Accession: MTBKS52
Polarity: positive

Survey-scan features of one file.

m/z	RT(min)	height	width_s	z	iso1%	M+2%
156.970	4.68	1.0e1	6	-	-	-
473.171	4.68	3.0e0	4	-	-	-
112.016	4.69	2.1e1	3	-	-	-
139.987	4.73	6.1e0	5	-	-	-
112.014	4.74	1.9e1	2	-	-	-
100.509	4.74	1.6e1	30	-	-	-
110.016	4.76	1.3e1	4	-	-	-
577.159	4.77	3.9e1	4	-	-	-
112.017	4.77	1.9e1	6	-	-	-
115.964	4.77	1.4e1	4	-	-	-
186.960	4.78	3.9e1	11	-	-	-
114.970	4.79	1.2e1	7	-	-	-
156.965	4.79	1.3e1	5	-	-	-
182.953	4.81	6.1e0	6	-	-	-
428.076	4.84	3.4e1	2	-	-	-
817.222	4.84	1.4e1	4	-	-	-
758.699	4.84	1.0e1	2	-	-	-
139.997	4.84	5.6e0	4	-	-	-
1655.374	4.85	2.6e1	3	-	-	-
182.987	4.85	8.1e0	5	-	-	-
813.178	4.85	3.1e1	2	-	-	-
1625.353	4.85	2.9e1	5	-	-	-
828.156	4.85	2.5e1	3	-	-	-
829.147	4.85	1.9e1	4	-	-	-
1627.344	4.85	1.6e1	3	-	-	-
400.066	4.85	4.1e0	4	-	-	-
1565.319	4.86	3.3e1	3	-	-	-
870.129	4.86	2.0e1	4	-	-	-
778.527	4.86	1.1e1	3	-	-	-
143.959	4.86	9.1e0	5	-	-	-
827.135	4.87	3.5e1	4	-	-	-
901.145	4.87	5.1e0	4	-	-	-
413.067	4.88	3.7e1	4	-	-	-
648.074	4.88	3.4e1	4	-	-	-
1596.350	4.88	2.3e1	5	-	-	-
778.207	4.89	1.7e1	3	-	-	-
822.136	4.89	1.0e1	3	-	-	-
111.984	4.90	2.0e1	6	-	-	-
625.176	4.90	2.5e1	3	-	-	-
463.120	4.93	2.5e1	4	-	-	-
677.189	4.93	2.3e1	6	-	-	-
111.517	4.94	6.1e0	5	-	-	-
139.988	4.95	5.1e0	6	-	-	-
158.003	4.96	2.0e1	10	-	-	-
567.168	4.96	3.6e1	3	-	-	-
355.122	4.96	2.6e1	5	-	-	-
578.159	4.96	2.1e1	5	-	-	-
117.936	4.96	8.1e0	6	-	-	-
495.116	4.97	1.0e1	6	-	-	-
624.282	4.98	2.5e1	4	-	-	-
578.178	4.98	1.3e1	4	-	-	-
202.962	4.99	4.1e0	4	-	-	-
110.018	5.00	1.3e1	11	-	-	-
112.968	5.01	8.2e0	6	-	-	-
112.014	5.02	1.4e1	4	-	-	-
565.168	5.02	1.3e1	3	-	-	-
209.153	5.03	2.1e1	4	-	-	-
510.232	5.03	1.7e1	4	-	-	-
569.316	5.04	3.7e1	3	-	-	-
145.934	5.04	1.6e1	4	-	-	-
130.007	5.04	1.2e1	8	-	-	-
273.182	5.04	1.1e1	3	-	-	-
100.011	5.04	4.1e0	4	-	-	-
117.962	5.05	5.1e0	4	-	-	-
595.173	5.06	4.1e1	8	-	-	-
143.962	5.07	1.5e1	4	-	-	-
171.994	5.07	1.4e1	5	-	-	-
509.135	5.08	2.9e1	3	-	-	-
559.157	5.08	9.1e0	3	-	-	-
158.004	5.09	2.4e1	2	-	-	-
159.965	5.09	1.6e1	4	-	-	-
139.986	5.10	9.1e0	5	-	-	-
112.523	5.11	4.1e0	8	-	-	-
154.996	5.12	1.4e1	5	-	-	-
102.014	5.12	1.0e1	9	-	-	-
114.976	5.12	1.2e1	5	-	-	-
640.195	5.15	9.1e0	5	-	-	-
111.986	5.18	2.1e1	13	-	-	-
169.975	5.18	1.4e1	5	-	-	-
520.194	5.18	1.5e1	4	-	-	-
619.249	5.18	6.4e0	3	-	-	-
588.322	5.18	5.1e0	4	-	-	-
503.197	5.20	2.5e1	3	-	-	-
550.230	5.20	9.1e0	4	-	-	-
171.996	5.21	1.7e1	8	-	-	-
115.964	5.21	1.5e1	8	-	-	-
449.117	5.21	1.1e1	3	-	-	-
171.154	5.21	6.1e0	4	-	-	-
112.017	5.22	2.1e1	12	-	-	-
258.897	5.22	6.1e0	4	-	-	-
801.247	5.23	1.6e1	4	-	-	-
112.960	5.23	1.6e1	4	-	-	-
131.977	5.24	6.1e0	4	-	-	-
861.206	5.25	2.9e1	3	-	-	-
111.981	5.25	1.6e1	7	-	-	-
110.018	5.26	1.7e1	10	-	-	-
115.968	5.29	1.3e1	5	-	-	-
498.230	5.29	1.2e1	3	-	-	-
524.249	5.29	5.1e0	4	-	-	-
202.947	5.29	4.5e0	2	-	-	-
633.085	5.29	3.6e1	4	-	-	-
546.040	5.29	1.5e1	3	-	-	-
999.256	5.29	8.1e0	3	-	-	-
112.015	5.30	2.0e1	4	-	-	-
803.227	5.30	1.2e1	4	-	-	-
494.427	5.31	2.1e1	5	-	-	-
509.124	5.31	1.2e1	4	-	-	-
391.290	5.32	7.1e0	5	-	-	-
211.090	5.33	7.1e0	4	-	-	-
877.149	5.33	5.1e0	5	-	-	-
182.986	5.34	1.1e1	5	-	-	-
141.959	5.34	4.2e1	10	-	-	-
195.140	5.36	2.3e1	4	-	-	-
185.111	5.39	7.1e0	3	-	-	-
520.231	5.40	1.8e1	5	-	-	-
115.967	5.40	1.5e1	11	-	-	-
112.954	5.40	7.1e0	4	-	-	-
169.979	5.41	1.4e1	7	-	-	-
156.967	5.42	9.1e0	8	-	-	-
130.010	5.44	6.4e0	8	-	-	-
143.043	5.44	4.1e0	4	-	-	-
158.003	5.45	2.2e1	5	-	-	-
175.151	5.49	1.6e1	4	-	-	-
117.937	5.49	1.0e1	7	-	-	-
625.168	5.49	7.1e0	4	-	-	-
149.950	5.50	6.7e0	4	-	-	-
833.243	5.51	3.3e1	3	-	-	-
112.017	5.51	2.7e1	11	-	-	-
100.508	5.51	1.5e1	22	-	-	-
126.954	5.51	7.1e0	3	-	-	-
111.525	5.51	6.0e0	2	-	-	-
655.170	5.51	4.1e0	5	-	-	-
839.178	5.52	9.1e0	3	-	-	-
177.056	5.53	8.1e0	6	-	-	-
111.984	5.54	2.4e1	8	-	-	-
716.182	5.55	1.0e1	4	-	-	-
159.968	5.56	1.5e1	10	-	-	-
154.986	5.56	1.5e1	4	-	-	-
557.166	5.57	2.3e1	4	-	-	-
158.003	5.60	2.5e1	13	-	-	-
111.519	5.60	7.1e0	4	-	-	-
137.987	5.61	7.1e0	3	-	-	-
599.313	5.64	3.3e1	4	-	-	-
111.989	5.64	1.5e1	5	-	-	-
114.971	5.65	1.4e1	7	-	-	-
113.016	5.65	6.1e0	3	-	-	-
419.150	5.66	1.7e1	4	-	-	-
130.007	5.67	9.1e0	6	-	-	-
171.987	5.67	1.2e1	4	-	-	-
567.175	5.68	4.2e1	4	-	-	-
112.017	5.68	1.9e1	8	-	-	-
659.168	5.69	1.7e1	3	-	-	-
139.990	5.69	9.4e0	3	-	-	-
117.934	5.69	7.1e0	3	-	-	-
156.969	5.70	1.7e1	3	-	-	-
711.180	5.70	1.5e1	4	-	-	-
692.236	5.72	1.7e1	3	-	-	-
769.225	5.72	1.1e1	4	-	-	-
149.954	5.72	9.7e0	5	-	-	-
111.520	5.72	7.1e0	6	-	-	-
802.211	5.73	8.1e0	4	-	-	-
771.217	5.75	3.8e1	2	1	42	-
130.013	5.75	1.0e1	6	-	-	-
671.215	5.75	6.1e0	4	-	-	-
199.983	5.76	5.3e0	5	-	-	-
144.983	5.76	5.1e0	3	-	-	-
115.965	5.77	1.9e1	12	-	-	-
241.893	5.77	1.1e1	9	-	-	-
158.006	5.78	1.8e1	9	-	-	-
171.991	5.78	1.7e1	4	-	-	-
139.985	5.78	1.2e1	4	-	-	-
236.166	5.78	8.1e0	3	-	-	-
110.018	5.78	2.0e1	18	-	-	-
169.977	5.80	2.1e1	6	-	-	-
139.995	5.80	1.0e1	5	-	-	-
102.029	5.80	7.1e0	7	-	-	-
159.964	5.81	1.3e1	5	-	-	-
139.025	5.81	5.1e0	4	-	-	-
151.950	5.81	3.0e0	4	-	-	-
117.932	5.83	7.1e0	6	-	-	-
754.225	5.83	7.1e0	4	-	-	-
210.020	5.84	1.1e1	3	-	-	-
360.160	5.84	6.1e0	4	-	-	-
1041.155	5.84	4.1e0	4	-	-	-
111.985	5.86	1.9e1	4	-	-	-
102.012	5.87	6.4e0	11	-	-	-
156.965	5.89	1.3e1	10	-	-	-
113.016	5.89	7.1e0	3	-	-	-
139.039	5.89	3.5e1	3	-	-	-
233.987	5.89	1.7e1	2	-	-	-
143.960	5.90	9.1e0	4	-	-	-
149.951	5.90	8.1e0	6	-	-	-
1142.518	5.90	4.1e0	5	-	-	-
527.161	5.92	1.2e1	3	-	-	-
1052.105	5.92	7.1e0	3	-	-	-
557.173	5.92	4.1e0	3	-	-	-
689.210	5.93	1.7e1	7	-	-	-
493.129	5.93	1.0e1	7	-	-	-
1122.922	5.94	1.0e1	7	-	-	-
112.517	5.95	7.1e0	5	-	-	-
171.997	5.96	1.4e1	6	-	-	-
158.003	5.97	1.9e1	5	-	-	-
801.244	5.97	8.1e0	5	-	-	-
155.979	5.98	4.1e0	8	-	-	-
145.930	6.00	1.9e1	6	-	-	-
241.889	6.02	1.1e1	6	-	-	-
111.520	6.02	9.1e0	5	-	-	-
149.952	6.02	5.1e0	4	-	-	-
130.010	6.03	1.0e1	5	-	-	-
982.907	6.05	1.3e1	4	-	-	-
353.089	6.05	1.3e1	6	-	-	-
641.199	6.06	9.1e0	3	-	-	-
125.984	6.06	4.1e0	4	-	-	-
182.968	6.08	1.3e1	5	-	-	-
672.210	6.08	1.2e1	5	-	-	-
141.960	6.09	3.9e1	2	-	-	-
111.515	6.09	6.7e0	8	-	-	-
111.986	6.11	2.8e1	6	-	-	-
331.085	6.11	1.5e1	3	-	-	-
690.221	6.12	2.5e1	5	-	-	-
100.509	6.12	1.2e1	4	-	-	-
159.967	6.13	1.6e1	4	-	-	-
817.246	6.13	5.1e0	4	-	-	-
115.967	6.14	1.9e1	6	-	-	-
241.892	6.14	1.1e1	6	-	-	-
211.143	6.14	1.0e1	2	-	-	-
102.015	6.15	1.0e1	8	-	-	-
156.970	6.16	2.2e1	4	-	-	-
391.291	6.16	5.1e0	4	-	-	-
102.127	6.16	4.1e0	3	-	-	-
113.019	6.16	5.9e0	3	-	-	-
165.986	6.16	4.7e0	4	-	-	-
139.999	6.17	7.1e0	4	-	-	-
303.874	6.18	6.1e0	4	-	-	-
171.991	6.22	1.5e1	6	-	-	-
241.885	6.22	1.1e1	5	-	-	-
154.988	6.22	1.6e1	5	-	-	-
558.167	6.22	8.1e0	3	-	-	-
111.524	6.23	9.1e0	5	-	-	-
100.010	6.23	3.0e0	4	-	-	-
796.322	6.24	4.1e0	5	-	-	-
130.011	6.25	1.1e1	10	-	-	-
160.973	6.25	6.1e0	4	-	-	-
141.956	6.26	3.3e1	4	-	-	-
115.968	6.27	1.5e1	6	-	-	-
689.206	6.27	3.1e1	3	-	-	-
114.969	6.28	9.9e0	7	-	-	-
197.157	6.30	1.6e1	2	-	-	-
130.008	6.30	1.3e1	3	-	-	-
158.002	6.31	2.0e1	11	-	-	-
126.956	6.31	6.1e0	4	-	-	-
115.963	6.32	1.2e1	3	-	-	-
156.967	6.32	1.1e1	4	-	-	-
111.988	6.33	2.1e1	8	-	-	-
111.979	6.34	2.6e1	9	-	-	-
159.964	6.34	2.0e1	6	-	-	-
182.971	6.34	1.2e1	3	-	-	-
169.979	6.35	2.3e1	7	-	-	-
145.932	6.35	1.7e1	4	-	-	-
124.961	6.35	5.1e0	6	-	-	-
112.518	6.36	5.1e0	5	-	-	-
110.019	6.37	2.4e1	21	-	-	-
556.166	6.38	2.7e1	4	-	-	-
764.226	6.38	2.0e1	3	-	-	-
418.087	6.38	1.5e1	2	-	-	-
844.231	6.38	8.1e0	5	-	-	-
547.294	6.39	3.1e1	4	-	-	-
130.006	6.39	1.0e1	13	-	-	-
202.960	6.39	3.0e0	6	-	-	-
281.227	6.40	1.4e1	5	-	-	-
575.183	6.40	7.1e0	3	-	-	-
126.958	6.40	7.1e0	3	-	-	-
113.019	6.40	6.1e0	8	-	-	-
171.995	6.41	1.6e1	5	-	-	-
111.519	6.42	1.4e1	8	-	-	-
154.994	6.43	2.2e1	7	-	-	-
112.959	6.43	1.5e1	6	-	-	-
303.896	6.44	8.1e0	5	-	-	-
142.967	6.44	6.1e0	5	-	-	-
171.992	6.45	2.0e1	7	-	-	-
141.958	6.47	3.9e1	3	-	-	-
729.200	6.47	2.3e1	3	1	74	-
115.967	6.47	1.6e1	3	-	-	-
151.952	6.47	3.0e0	5	-	-	-
420.099	6.49	8.1e0	3	-	-	-
100.008	6.49	5.1e0	3	-	-	-
111.982	6.49	2.8e1	8	-	-	-
199.996	6.49	8.1e0	5	-	-	-
156.966	6.50	1.6e1	7	-	-	-
147.965	6.50	8.1e0	4	-	-	-
143.040	6.50	7.1e0	4	-	-	-
153.130	6.50	4.1e0	5	-	-	-
102.512	6.50	4.1e0	4	-	-	-
102.088	6.51	3.0e0	4	-	-	-
148.972	6.51	3.0e0	3	-	-	-
142.980	6.53	9.8e0	3	-	-	-
101.508	6.53	3.0e0	4	-	-	-
115.968	6.55	1.8e1	5	-	-	-
165.979	6.55	4.1e0	4	-	-	-
112.016	6.55	3.4e1	28	-	-	-
126.959	6.55	8.1e0	3	-	-	-
331.086	6.55	4.1e0	5	-	-	-
675.196	6.55	3.0e0	4	-	-	-
131.965	6.56	3.0e0	3	-	-	-
112.960	6.57	1.2e1	6	-	-	-
171.992	6.58	1.9e1	4	-	-	-
137.971	6.59	5.1e0	3	-	-	-
117.938	6.60	1.1e1	9	-	-	-
142.959	6.60	4.1e0	7	-	-	-
549.304	6.61	2.6e1	4	-	-	-
112.521	6.61	7.1e0	3	-	-	-
187.950	6.61	5.1e0	6	-	-	-
800.296	6.62	1.2e1	5	-	-	-
124.956	6.63	6.1e0	5	-	-	-
109.023	6.63	4.1e0	4	-	-	-
143.962	6.64	1.3e1	6	-	-	-
730.355	6.64	5.1e0	4	-	-	-
304.882	6.64	4.1e0	5	-	-	-
141.957	6.65	3.8e1	4	-	-	-
169.979	6.65	2.1e1	6	-	-	-
100.512	6.65	2.1e1	8	-	-	-
137.986	6.65	3.0e0	6	-	-	-
127.964	6.66	6.1e0	5	-	-	-
139.987	6.66	1.5e1	5	-	-	-
331.091	6.67	6.1e0	3	-	-	-
129.953	6.67	4.1e0	4	-	-	-
102.016	6.68	1.1e1	3	-	-	-
179.070	6.69	3.0e0	6	-	-	-
111.521	6.70	1.1e1	5	-	-	-
857.270	6.70	3.0e0	4	-	-	-
114.969	6.71	1.3e1	4	-	-	-
131.959	6.71	5.1e0	5	-	-	-
258.889	6.72	1.4e1	8	-	-	-
159.110	6.72	8.6e0	3	-	-	-
129.958	6.72	5.1e0	4	-	-	-
157.951	6.72	2.7e0	5	-	-	-
110.018	6.73	2.5e1	38	-	-	-
171.147	6.73	8.1e0	4	-	-	-
453.782	6.74	4.1e0	4	-	-	-
145.926	6.76	1.0e1	6	-	-	-
149.950	6.76	4.2e0	4	-	-	-
109.519	6.76	3.0e0	5	-	-	-
112.016	6.77	3.6e1	11	-	-	-
154.993	6.77	2.1e1	17	-	-	-
153.967	6.77	6.1e0	5	-	-	-
145.937	6.78	1.8e1	9	-	-	-
100.510	6.78	1.5e1	11	-	-	-
114.972	6.78	1.1e1	4	-	-	-
113.012	6.79	6.1e0	9	-	-	-
116.978	6.79	4.9e0	4	-	-	-
112.958	6.80	1.0e1	4	-	-	-
130.009	6.81	8.1e0	2	-	-	-
131.973	6.81	4.1e0	5	-	-	-
143.044	6.82	6.1e0	6	-	-	-
176.969	6.82	6.1e0	6	-	-	-
673.242	6.83	3.0e0	3	-	-	-
112.018	6.86	2.8e1	6	-	-	-
102.128	6.86	3.0e0	3	-	-	-
262.858	6.86	3.0e0	6	-	-	-
130.002	6.87	8.1e0	4	-	-	-
275.901	6.87	6.1e0	4	-	-	-
101.073	6.87	3.0e0	3	-	-	-
145.930	6.87	2.0e1	4	-	-	-
169.979	6.87	2.0e1	11	-	-	-
100.507	6.87	1.9e1	5	-	-	-
113.015	6.87	7.1e0	5	-	-	-
599.189	6.88	7.1e0	6	-	-	-
111.984	6.89	2.5e1	18	-	-	-
159.967	6.90	1.7e1	4	-	-	-
171.156	6.90	9.1e0	5	-	-	-
147.971	6.90	5.2e0	6	-	-	-
141.957	6.91	3.1e1	4	-	-	-
171.991	6.91	1.7e1	5	-	-	-
125.971	6.91	6.1e0	4	-	-	-
115.968	6.93	1.7e1	5	-	-	-
137.989	6.93	3.0e0	2	-	-	-
182.963	6.94	9.1e0	4	-	-	-
109.026	6.94	4.1e0	5	-	-	-
117.939	6.95	1.0e1	4	-	-	-
156.964	6.97	1.7e1	7	-	-	-
145.935	6.97	1.3e1	5	-	-	-
199.984	6.97	5.1e0	6	-	-	-
100.510	6.98	2.4e1	6	-	-	-
821.224	6.98	4.1e0	3	-	-	-
116.974	6.98	4.1e0	6	-	-	-
159.967	6.98	1.9e1	5	-	-	-
241.893	6.99	1.3e1	7	-	-	-
114.975	6.99	1.0e1	6	-	-	-
102.510	6.99	5.1e0	7	-	-	-
242.884	6.99	4.1e0	5	-	-	-
171.995	7.00	1.6e1	6	-	-	-
616.301	7.00	8.1e0	4	-	-	-
497.144	7.01	3.9e1	4	-	-	-
100.015	7.01	6.0e0	4	-	-	-
100.008	7.02	6.2e0	6	-	-	-
187.960	7.04	9.1e0	5	-	-	-
199.980	7.04	5.1e0	4	-	-	-
137.990	7.04	5.1e0	3	-	-	-
242.887	7.05	6.1e0	4	-	-	-
110.020	7.07	2.5e1	15	-	-	-
